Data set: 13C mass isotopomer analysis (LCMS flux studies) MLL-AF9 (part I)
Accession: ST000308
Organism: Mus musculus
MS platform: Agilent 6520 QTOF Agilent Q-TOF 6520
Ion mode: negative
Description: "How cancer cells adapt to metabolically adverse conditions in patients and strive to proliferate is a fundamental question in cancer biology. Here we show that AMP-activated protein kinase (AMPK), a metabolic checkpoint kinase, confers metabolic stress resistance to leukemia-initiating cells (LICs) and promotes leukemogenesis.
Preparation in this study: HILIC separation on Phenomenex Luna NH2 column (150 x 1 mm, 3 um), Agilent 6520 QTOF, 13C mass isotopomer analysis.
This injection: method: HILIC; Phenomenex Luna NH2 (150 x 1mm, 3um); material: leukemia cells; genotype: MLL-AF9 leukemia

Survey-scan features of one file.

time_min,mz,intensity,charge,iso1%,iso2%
16.80,323.030,1.5e3,-,-,-
16.81,325.029,2.5e3,-,-,-
16.81,580.257,1.8e3,-,-,-
16.81,796.367,1.5e3,2,53,-
16.81,470.257,1.5e3,-,-,-
16.83,307.078,3.8e3,-,-,-
16.83,173.956,2.0e3,-,-,-
16.86,257.924,3.8e3,-,-,-
16.86,198.953,1.2e3,-,-,-
16.88,620.019,2.9e3,-,-,-
16.88,871.405,2.6e3,1,43,24
16.90,338.891,1.3e3,-,-,-
16.91,311.910,1.3e3,-,-,-
16.95,160.840,1.9e3,-,-,-
16.95,156.943,1.3e3,-,-,-
16.96,312.907,4.6e3,-,-,-
16.96,249.028,2.8e3,-,-,-
16.96,519.109,1.9e3,-,-,-
16.98,152.986,3.6e3,-,-,-
16.98,329.092,1.2e3,-,-,-
17.00,618.233,2.5e3,-,-,-
17.00,636.244,2.1e3,-,-,-
17.00,486.247,1.2e3,-,-,-
17.01,85.029,2.1e3,-,-,-
17.03,197.807,2.0e3,-,-,-
17.03,162.838,1.9e3,-,-,-
17.03,489.274,1.5e3,-,-,-
17.05,233.924,2.7e3,-,-,-
17.05,184.984,2.2e3,-,-,-
17.05,214.912,1.9e3,-,-,-
17.05,196.903,1.4e3,-,-,-
17.06,441.131,4.5e3,-,-,-
17.06,640.280,1.2e3,1,50,-
17.08,271.157,2.0e3,-,-,-
17.10,234.919,3.8e3,-,-,-
17.10,503.273,1.8e3,-,-,-
17.10,635.248,1.5e3,-,-,-
17.10,331.919,1.4e3,-,-,-
17.11,286.911,5.2e3,-,-,-
17.11,381.075,3.1e3,1,34,-
17.11,443.129,2.2e3,-,-,-
17.13,288.911,3.0e3,-,-,-
17.13,401.016,2.0e3,-,-,-
17.13,304.062,1.4e3,-,-,-
17.13,472.247,1.2e3,-,-,-
17.13,210.989,1.2e3,-,-,-
17.15,195.810,1.8e3,-,-,-
17.15,331.105,1.2e3,-,-,-
17.16,325.029,2.7e3,-,-,-
17.16,274.052,1.9e3,-,-,-
17.16,388.132,1.2e3,-,-,-
17.18,386.014,2.8e3,-,-,-
17.18,347.084,1.5e3,-,-,-
17.20,580.256,1.9e3,-,-,-
17.21,618.233,2.5e3,-,-,-
17.21,423.990,2.4e3,-,-,-
17.21,718.808,1.5e3,2,126,-
17.21,1187.219,1.3e3,-,-,-
17.23,257.921,3.9e3,-,-,-
17.23,459.968,2.1e3,-,-,-
17.23,475.941,2.0e3,-,-,-
17.23,162.838,1.6e3,-,-,-
17.23,442.132,1.6e3,-,-,-
17.23,115.073,1.6e3,-,-,-
17.23,479.986,1.5e3,-,-,-
17.25,958.743,3.7e3,3,130,-
17.25,246.966,3.2e3,-,-,-
17.25,719.057,2.7e3,2,52,-
17.25,276.930,2.3e3,-,-,-
17.25,439.965,1.8e3,-,-,-
17.26,168.989,6.1e3,-,-,-
17.26,1187.551,1.3e3,-,-,-
17.26,171.135,1.2e3,-,-,-
17.28,345.089,2.2e3,-,-,-
17.28,196.904,1.7e3,-,-,-
17.28,292.890,1.4e3,-,-,-
17.30,515.279,1.6e3,-,-,-
17.30,197.809,1.5e3,-,-,-
17.30,327.030,1.4e3,-,-,-
17.30,331.102,1.3e3,-,-,-
17.30,331.917,1.2e3,-,-,-
17.31,217.005,1.2e3,-,-,-
17.35,207.068,2.8e3,-,-,-
17.36,830.355,2.6e3,3,144,-
17.36,171.137,1.4e3,-,-,-
17.38,390.114,5.2e3,1,18,-
17.38,404.127,2.7e3,-,-,-
17.38,498.906,1.9e3,-,-,-
17.38,460.952,1.7e3,-,-,-
17.38,514.882,1.6e3,-,-,-
17.38,476.927,1.3e3,-,-,-
17.40,323.028,3.1e3,-,-,-
17.40,806.992,1.3e3,-,-,-
17.41,462.955,1.5e3,-,-,-
17.43,376.099,6.1e3,1,16,-
17.43,830.024,4.7e3,-,-,-
17.43,384.983,2.7e3,-,-,-
17.45,291.083,3.0e3,-,-,-
17.45,558.948,1.7e3,1,32,-
17.45,272.956,1.6e3,-,-,-
17.45,673.761,1.3e3,2,75,-
17.46,545.978,2.0e3,-,-,-
17.46,607.973,1.3e3,-,-,-
17.46,583.945,1.2e3,1,42,-
17.48,263.005,4.3e3,1,16,-
17.48,581.974,3.5e3,-,-,-
17.48,234.917,2.7e3,-,-,-
17.48,539.907,2.5e3,-,-,-
17.48,738.654,2.3e3,2,75,-
17.48,134.047,2.3e3,-,-,-
17.48,328.046,2.2e3,-,-,-
17.48,561.954,2.1e3,-,-,-
17.48,912.986,1.7e3,1,30,27
17.48,525.978,1.3e3,-,-,-
17.50,521.935,5.3e3,1,18,46
17.50,891.007,5.3e3,1,30,15
17.50,875.033,3.1e3,1,34,-
17.50,244.954,2.6e3,-,-,-
17.50,362.083,2.5e3,-,-,-
17.50,322.929,2.3e3,-,-,-
17.50,226.943,1.8e3,-,-,-
17.50,166.976,1.7e3,-,-,-
17.50,529.997,1.5e3,-,-,-
17.50,541.948,1.3e3,-,-,-
17.50,950.944,1.2e3,-,-,-
17.51,501.951,4.2e3,-,-,-
17.51,537.910,4.1e3,-,-,-
17.51,384.000,4.1e3,-,-,-
17.51,156.940,2.6e3,-,-,-
17.51,487.116,1.7e3,-,-,-
17.51,541.954,1.5e3,-,-,-
17.51,148.964,1.3e3,-,-,-
17.51,78.959,1.2e3,-,-,-
17.53,533.173,3.3e3,-,-,-
17.53,404.095,2.7e3,-,-,-
17.53,285.099,1.4e3,-,-,-
17.56,308.076,1.7e3,-,-,-
17.58,234.921,3.1e3,-,-,-
17.63,325.029,3.3e3,1,26,-
17.63,503.272,2.1e3,-,-,-
17.63,331.106,1.9e3,-,-,-
17.63,304.063,1.5e3,-,-,-
17.63,517.271,1.3e3,-,-,-
17.63,209.933,1.2e3,-,-,-
17.65,346.063,1.9e3,-,-,-
17.65,235.182,1.9e3,-,-,-
17.65,389.119,1.5e3,-,-,-
17.65,313.906,1.4e3,-,-,-
17.66,288.909,2.2e3,-,-,-
17.66,344.031,1.4e3,-,-,-
17.66,499.277,1.2e3,-,-,-
17.68,276.931,2.8e3,-,-,-
17.68,271.156,2.3e3,-,-,-
17.68,197.806,2.0e3,-,-,-
17.68,519.109,1.7e3,-,-,-
17.68,380.904,1.3e3,-,-,-
17.68,311.910,1.3e3,-,-,-
17.70,327.027,1.4e3,-,-,-
17.71,513.291,1.9e3,-,-,-
17.71,423.098,1.3e3,-,-,-
17.75,329.922,1.3e3,-,-,-
17.76,210.930,4.3e3,-,-,-
17.76,347.089,1.7e3,-,-,-
17.76,399.055,1.3e3,-,-,-
17.76,337.895,1.2e3,-,-,-
17.78,214.913,1.7e3,-,-,-
17.80,274.052,2.3e3,-,-,-
17.80,331.917,1.5e3,-,-,-
17.81,329.093,1.7e3,-,-,-
17.81,517.267,1.3e3,-,-,-
17.81,423.094,1.2e3,-,-,-
17.83,440.871,1.3e3,-,-,-
17.83,195.033,1.3e3,-,-,-
17.85,331.103,2.4e3,-,-,-
17.85,956.975,1.4e3,-,-,-
17.86,160.841,2.0e3,-,-,-
17.86,489.274,1.8e3,-,-,-
17.86,276.049,1.2e3,-,-,-
17.88,501.264,2.0e3,-,-,-
17.88,195.810,1.7e3,-,-,-
17.88,442.133,1.7e3,-,-,-
17.88,320.067,1.2e3,-,-,-
17.88,121.032,1.2e3,-,-,-
17.90,160.839,1.6e3,-,-,-
17.93,635.248,1.5e3,-,-,-
17.93,471.258,1.2e3,-,-,-
17.95,162.838,1.8e3,-,-,-
17.98,345.089,3.2e3,-,-,-
17.98,403.553,1.9e3,-,-,-
18.00,808.116,2.7e3,1,28,-
18.00,288.068,1.3e3,-,-,-
18.01,380.013,2.4e3,-,-,-
18.01,317.095,1.5e3,-,-,-
18.05,368.998,3.6e3,-,-,-
18.06,171.139,1.5e3,-,-,-
18.06,982.400,1.4e3,2,79,-
18.06,406.955,1.2e3,-,-,-
18.08,172.523,1.8e3,-,-,-
18.08,327.027,1.6e3,-,-,-
18.08,206.067,1.4e3,-,-,-
